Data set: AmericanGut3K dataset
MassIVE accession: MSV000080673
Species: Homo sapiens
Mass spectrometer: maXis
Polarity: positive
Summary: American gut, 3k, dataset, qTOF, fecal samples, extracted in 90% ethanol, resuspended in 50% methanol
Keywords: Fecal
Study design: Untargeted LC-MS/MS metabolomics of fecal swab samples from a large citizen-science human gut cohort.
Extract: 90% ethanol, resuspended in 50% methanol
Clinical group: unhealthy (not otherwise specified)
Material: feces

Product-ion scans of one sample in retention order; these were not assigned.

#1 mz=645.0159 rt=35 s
447.5167 : 100 / 205.0620 : 78 / 608.4394 : 67 / 536.0891 : 65 / 547.9322 : 63 / 405.0271 : 61 / 439.1201 : 61 / 359.9385 : 57 / 578.9419 : 57 / 569.9792 : 54 / 333.9754 : 52 / 643.1157 : 50 / 277.0603 : 48 / 279.1086 : 48 / 581.9752 : 48 / 610.9807 : 46 / 231.0898 : 43 / 355.0322 : 43 / 603.8069 : 43 / 527.0040 : 39 / 297.0388 : 37 / 531.0308 : 37 / 599.0285 : 37 / 626.8854 : 37 / 227.9289 : 35 / 456.0308 : 35

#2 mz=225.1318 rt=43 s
191.0921 : 100 / 195.0186 : 13 / 100.0290 : 12 / 184.1077 : 12 / 117.0729 : 12 / 133.0853 : 10 / 178.1260 : 10 / 81.0677 : 10 / 192.0876 : 10 / 214.1208 : 10 / 207.1029 : 9 / 103.0385 : 9 / 179.0612 : 9 / 206.0829 : 8 / 209.0923 : 8 / 131.0679 : 8 / 180.0644 : 8 / 162.0678 : 7 / 182.9530 : 6 / 207.1454 : 5

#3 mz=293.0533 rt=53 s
265.0605 : 100 / 133.0197 : 15 / 208.9688 : 11 / 266.0650 : 9 / 266.9685 : 8 / 158.0193 : 7 / 232.9389 : 7 / 135.0691 : 6 / 195.0561 : 6 / 178.0484 : 5 / 247.0517 : 5 / 226.0662 : 4 / 163.0256 : 4 / 264.9127 : 4

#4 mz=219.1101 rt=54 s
217.1039 : 100 / 219.1091 : 92 / 202.1094 : 15 / 116.0351 : 7 / 217.0396 : 7 / 130.9774 : 6 / 177.0643 : 6 / 193.0715 : 5 / 90.0557 : 5 / 172.0981 : 5 / 160.0932 : 4 / 152.9720 : 4 / 206.0771 : 4 / 174.1060 : 4 / 177.0012 : 3 / 184.0963 : 3

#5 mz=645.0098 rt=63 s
298.9826 : 100 / 569.5490 : 100 / 527.0876 : 97 / 528.0078 : 77 / 578.8792 : 77 / 503.9498 : 74 / 541.9266 : 74 / 438.9550 : 71 / 599.1788 : 71 / 380.1473 : 69 / 541.0373 : 69 / 565.1639 : 63 / 277.0343 : 60 / 415.9901 : 60 / 602.0112 : 60 / 294.0906 : 57 / 163.0154 : 54 / 568.9614 : 54 / 569.9335 : 54 / 616.1934 : 51

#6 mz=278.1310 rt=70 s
259.1169 : 100 / 260.1212 : 44 / 212.9577 : 41 / 230.9708 : 37 / 149.0272 : 30 / 268.9202 : 29 / 155.0116 : 27 / 158.0550 : 25 / 151.0959 : 23 / 211.9562 : 23 / 210.8924 : 23 / 233.0706 : 22 / 219.0609 : 21 / 207.0656 : 20 / 232.0210 : 20 / 117.0666 : 19 / 245.9488 : 17 / 146.0600 : 17 / 217.0179 : 17

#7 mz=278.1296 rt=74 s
259.1173 : 100 / 134.0580 : 21 / 278.1277 : 19 / 120.9824 : 15 / 263.2248 : 15 / 254.9210 : 15 / 172.9536 : 14 / 236.1469 : 13 / 145.0604 : 13 / 190.9888 : 12 / 261.2119 : 12 / 171.1416 : 10 / 260.0402 : 8

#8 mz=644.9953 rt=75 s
180.0678 : 100 / 510.9474 : 97 / 461.0771 : 91 / 602.0175 : 91 / 641.4962 : 85 / 603.0338 : 76 / 359.0717 : 73 / 548.7808 : 73 / 539.9869 : 70 / 596.9421 : 70 / 328.9555 : 67 / 496.7639 : 67 / 555.1249 : 67 / 331.0087 : 64 / 316.0808 : 61 / 296.9460 : 55 / 410.0654 : 49 / 514.0200 : 49

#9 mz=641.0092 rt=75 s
379.0204 : 100 / 351.9489 : 59 / 388.8387 : 56 / 400.8634 : 54 / 284.8253 : 51 / 383.1702 : 51 / 575.7728 : 46 / 523.0663 : 41 / 554.9452 : 41

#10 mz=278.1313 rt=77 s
259.1149 : 100 / 278.1278 : 23 / 233.0782 : 14 / 262.0482 : 12 / 235.0290 : 11 / 234.1340 : 11 / 260.1571 : 9 / 255.9479 : 8 / 260.2324 : 8 / 171.0258 : 7 / 246.9198 : 7 / 256.9081 : 7 / 257.0221 : 7 / 259.0510 : 6

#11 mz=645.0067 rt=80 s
132.9895 : 100 / 645.0063 : 97 / 284.8726 : 87 / 615.5422 : 87 / 288.0288 : 74 / 136.9305 : 72 / 409.9315 : 64 / 470.9426 : 62 / 253.0700 : 59 / 347.8242 : 54 / 514.9869 : 54 / 568.9129 : 51 / 351.0982 : 49 / 490.9146 : 46 / 517.8101 : 46 / 643.1932 : 44 / 532.0521 : 41 / 546.1179 : 41 / 640.9263 : 41

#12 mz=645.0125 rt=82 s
645.0120 : 100 / 447.0019 : 24 / 574.1418 : 21 / 425.9395 : 21 / 236.9787 : 19 / 440.6881 : 19 / 610.9220 : 19 / 223.1035 : 18 / 297.1152 : 17 / 586.2581 : 17 / 618.8056 : 17 / 362.0818 : 15 / 234.9647 : 15 / 261.0079 : 15 / 599.9681 : 15 / 404.8965 : 14 / 519.9633 : 14 / 637.9236 : 14 / 351.9807 : 13 / 386.1037 : 13 / 553.0414 : 13

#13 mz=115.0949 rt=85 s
115.0935 : 100 / 97.0652 : 72 / 97.0865 : 25

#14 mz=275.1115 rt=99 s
275.1100 : 100 / 259.1201 : 8 / 231.0856 : 3 / 249.1059 : 3 / 205.0328 : 2 / 215.0664 : 2 / 229.9966 : 2 / 232.0874 : 2 / 253.0027 : 2 / 116.0707 : 2 / 217.1015 : 2 / 232.9281 : 2 / 243.0568 : 2 / 176.9363 : 2 / 261.7593 : 2

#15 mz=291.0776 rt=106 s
289.0908 : 100 / 274.1078 : 13 / 177.0410 : 13 / 225.0681 : 13 / 133.0185 : 11 / 200.1823 : 11 / 157.0460 : 11 / 186.0062 : 11 / 231.0838 : 10 / 250.0407 : 10 / 240.0889 : 9 / 286.0052 : 9 / 207.9871 : 9 / 130.0865 : 9 / 131.9460 : 8 / 137.0079 : 8 / 154.9701 : 8 / 208.0531 : 8 / 152.0738 : 8 / 221.0697 : 8 / 241.0193 : 8 / 274.0028 : 7 / 134.9708 : 7 / 203.0620 : 7 / 232.0796 : 7 / 281.0338 : 7 / 289.0366 : 7 / 289.1718 : 5

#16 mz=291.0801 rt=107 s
289.0898 : 100 / 291.0800 : 84 / 177.0446 : 12 / 195.0548 : 10 / 231.0869 : 10 / 181.0417 : 8 / 232.0921 : 7 / 221.0628 : 7 / 265.0941 : 6 / 207.0599 : 5 / 185.1572 : 5 / 133.0355 : 5 / 146.0212 : 5 / 163.0259 : 5 / 272.0979 : 5 / 103.0390 : 4 / 134.0973 : 4 / 210.9260 : 4 / 237.1127 : 4 / 179.0067 : 4 / 247.1067 : 4 / 248.0360 : 4 / 189.0365 : 4 / 203.1080 : 4 / 159.0325 : 4 / 225.0658 : 4 / 108.0483 : 3 / 210.1094 : 3 / 266.9409 : 3 / 90.0550 : 3 / 98.9779 : 3 / 266.0980 : 3 / 288.0099 : 3

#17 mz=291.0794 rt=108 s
291.0763 : 100 / 289.0865 : 79 / 207.0585 : 22 / 231.0835 : 18 / 265.0979 : 15 / 245.0820 : 12 / 221.0686 : 9 / 247.1023 : 8 / 265.0336 : 8 / 222.0709 : 8 / 233.0699 : 7 / 281.3111 : 7 / 135.1141 : 7 / 152.0643 : 7 / 289.0403 : 7 / 163.0308 : 6 / 251.0795 : 6 / 261.1074 : 6 / 177.0477 : 6 / 179.0696 : 6 / 159.0241 : 6 / 213.2246 : 6 / 215.0670 : 6 / 235.0419 : 6 / 288.0758 : 6 / 146.9936 : 5 / 151.1008 : 5 / 169.0381 : 5 / 271.1985 : 5 / 240.0834 : 4 / 145.9589 : 4

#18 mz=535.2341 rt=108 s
297.0937 : 100 / 261.1314 : 20 / 298.1025 : 13 / 397.2159 : 4 / 316.8548 : 3 / 334.8532 : 3 / 212.8175 : 3 / 189.0415 : 3 / 397.9955 : 3 / 257.8839 : 2 / 515.9317 : 2 / 262.1296 : 2 / 441.0520 : 2 / 497.1010 : 2 / 245.0983 : 2 / 293.0683 : 2 / 380.8526 : 2 / 195.0598 : 2 / 360.1411 : 2 / 521.0857 : 2 / 123.9708 : 2 / 229.1077 : 2 / 427.9657 : 2 / 457.2024 : 2 / 440.1143 : 2 / 533.3752 : 2 / 241.8512 : 2 / 419.0085 : 2 / 454.0370 : 1 / 193.0135 : 1 / 515.0945 : 1 / 233.1950 : 1

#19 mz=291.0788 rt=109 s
289.0894 : 100 / 291.0829 : 35 / 231.0846 : 12 / 195.0566 : 8 / 289.1340 : 7 / 177.0445 : 7 / 289.0093 : 6 / 265.0980 : 5 / 129.0564 : 5 / 133.0123 : 4 / 151.0253 : 4 / 232.0895 : 4 / 161.0134 : 4 / 87.0346 : 4 / 105.0110 : 4 / 119.0535 : 4 / 135.0117 : 4 / 179.0195 : 4 / 263.8983 : 4 / 178.8927 : 3 / 221.0743 : 3 / 251.0775 : 3 / 266.9141 : 3 / 271.1761 : 3 / 274.1504 : 3 / 252.0574 : 3 / 187.0593 : 3 / 123.1194 : 3 / 163.0300 : 3 / 196.0628 : 3 / 177.0109 : 2 / 249.1873 : 2 / 287.2044 : 2

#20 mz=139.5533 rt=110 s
126.0426 : 100 / 113.0349 : 84 / 118.9999 : 54 / 117.0452 : 43 / 91.0227 : 41 / 95.9738 : 30 / 124.0620 : 30 / 96.9906 : 26 / 115.9705 : 24 / 79.0211 : 23 / 126.9754 : 18

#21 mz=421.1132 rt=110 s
421.1107 : 100 / 362.2909 : 14 / 177.1106 : 11 / 280.8608 : 11 / 368.1461 : 11 / 313.2010 : 11 / 264.0457 : 10 / 89.0621 : 10 / 400.8371 : 9 / 136.0668 : 9 / 276.8467 : 9 / 83.0200 : 8 / 218.9263 : 8 / 309.0904 : 8 / 419.1253 : 8 / 237.0654 : 8 / 349.0498 : 8 / 300.8760 : 7 / 164.0374 : 7 / 204.0388 : 7 / 325.0940 : 7 / 193.0671 : 7 / 313.0935 : 6 / 341.1165 : 6 / 396.9956 : 6 / 336.8843 : 5

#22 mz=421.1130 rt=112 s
421.1114 : 100 / 419.0873 : 12 / 239.0911 : 10 / 358.7928 : 8 / 282.8821 : 7 / 116.0180 : 6 / 259.1180 : 6 / 331.2187 : 6 / 135.0728 : 5 / 259.0375 : 5 / 354.0818 : 4 / 315.1946 : 4 / 393.0268 : 4 / 139.9480 : 4 / 197.0341 : 4 / 241.0746 : 4 / 303.1401 : 4

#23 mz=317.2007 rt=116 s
87.0436 : 100 / 263.1487 : 72 / 175.0983 : 49 / 281.1601 : 20 / 131.0695 : 20 / 89.0617 : 18 / 176.0997 : 10 / 163.0361 : 9 / 157.0792 : 9 / 264.1531 : 9 / 245.1379 : 8 / 282.1687 : 8 / 177.1161 : 7 / 263.1087 : 7 / 300.0797 : 7 / 183.0132 : 7 / 301.2706 : 7 / 113.0572 : 6 / 151.0968 : 6 / 315.1410 : 6 / 244.9544 : 6 / 204.1406 : 6 / 298.1818 : 6 / 175.0590 : 6 / 219.1230 : 5 / 133.0857 : 5 / 147.1048 : 5 / 142.0554 : 5 / 99.0695 : 5 / 264.0833 : 5 / 145.0701 : 5 / 169.0182 : 5 / 146.9603 : 4 / 144.9341 : 4 / 224.0449 : 3

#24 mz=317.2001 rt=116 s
87.0445 : 100 / 175.0983 : 57 / 263.1477 : 52 / 131.0722 : 13 / 88.0461 : 8 / 281.1601 : 7 / 298.1892 : 5 / 299.1899 : 5 / 133.0854 : 4 / 269.0757 : 4 / 157.0809 : 4 / 135.1202 : 4 / 264.1502 : 4 / 245.1353 : 3 / 89.0590 : 3 / 271.9928 : 3 / 149.0684 : 3 / 317.1985 : 3 / 170.0591 : 3 / 159.1013 : 3 / 169.0798 : 3 / 241.1436 : 2 / 201.0618 : 2 / 299.0041 : 2 / 127.0777 : 2 / 177.0589 : 2 / 117.0858 : 2 / 212.1592 : 2 / 174.9060 : 2 / 183.0608 : 2 / 218.0680 : 2 / 239.1536 : 2 / 90.0553 : 2 / 231.0847 : 2 / 245.7205 : 2 / 301.1137 : 2

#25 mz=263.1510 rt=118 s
87.0436 : 100 / 131.0701 : 17 / 175.0934 : 12 / 216.1132 : 11 / 241.7350 : 10 / 137.0760 : 9 / 261.1311 : 8 / 85.0267 : 8 / 130.0674 : 7 / 215.0412 : 7 / 242.1256 : 7 / 227.0642 : 7 / 120.0589 : 6 / 235.0892 : 6 / 244.1497 : 6 / 162.9965 : 6 / 238.9764 : 6 / 107.0883 : 5

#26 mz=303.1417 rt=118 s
303.1448 : 100 / 297.0342 : 16 / 254.7948 : 11 / 179.1347 : 10 / 255.1744 : 9 / 236.0166 : 8 / 246.9861 : 7 / 144.0777 : 7 / 176.8986 : 7 / 256.1713 : 7 / 244.1403 : 6 / 220.8838 : 6 / 231.0728 : 6 / 239.1461 : 5 / 152.0724 : 5 / 192.0000 : 5 / 215.1222 : 5 / 217.1136 : 5 / 301.0852 : 5 / 170.8990 : 4

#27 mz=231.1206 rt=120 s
231.1213 : 100 / 141.0960 : 12 / 225.0279 : 10 / 215.1264 : 9 / 104.0714 : 7 / 197.1191 : 7 / 154.1245 : 7 / 185.1669 : 7 / 143.9526 : 5

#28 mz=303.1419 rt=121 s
303.1386 : 100 / 116.9897 : 10 / 278.9523 : 10 / 190.0857 : 9 / 165.1001 : 8 / 266.0767 : 8 / 153.0055 : 8 / 189.1271 : 7 / 240.0516 : 7 / 214.0673 : 7 / 149.0225 : 7 / 273.0934 : 6 / 217.1094 : 6 / 256.1291 : 6 / 121.9804 : 6 / 193.1240 : 6 / 225.9948 : 6 / 193.0195 : 5 / 287.1123 : 5 / 246.0691 : 5 / 171.0643 : 5 / 182.0877 : 5 / 252.1337 : 5 / 285.1131 : 5 / 81.0693 : 4 / 263.0273 : 4 / 192.9540 : 4 / 244.0064 : 4

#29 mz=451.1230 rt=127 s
451.1191 : 100 / 331.1750 : 11 / 276.9655 : 5 / 243.1193 : 4 / 232.7607 : 4 / 335.1301 : 4 / 317.0464 : 3 / 432.1705 : 3 / 419.1482 : 3 / 337.2095 : 3 / 389.0841 : 3 / 424.3167 : 3 / 333.0160 : 3 / 239.0316 : 3 / 388.0812 : 3 / 89.0594 : 2 / 229.0514 : 2 / 246.9084 : 2 / 416.9673 : 2 / 449.2361 : 2 / 372.1199 : 2 / 260.1139 : 2 / 322.2104 : 2 / 233.0552 : 2 / 253.0794 : 2 / 338.9028 : 2 / 291.0374 : 2 / 345.0992 : 2 / 345.2018 : 2 / 449.1057 : 2 / 216.1110 : 2 / 434.1539 : 2 / 166.1166 : 2 / 329.1365 : 2 / 371.1731 : 2 / 392.1818 : 2

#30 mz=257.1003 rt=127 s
257.0999 : 100 / 241.1071 : 6 / 112.1087 : 5 / 140.0681 : 5 / 250.0391 : 5 / 184.0719 : 4 / 216.9981 : 4 / 168.9974 : 3
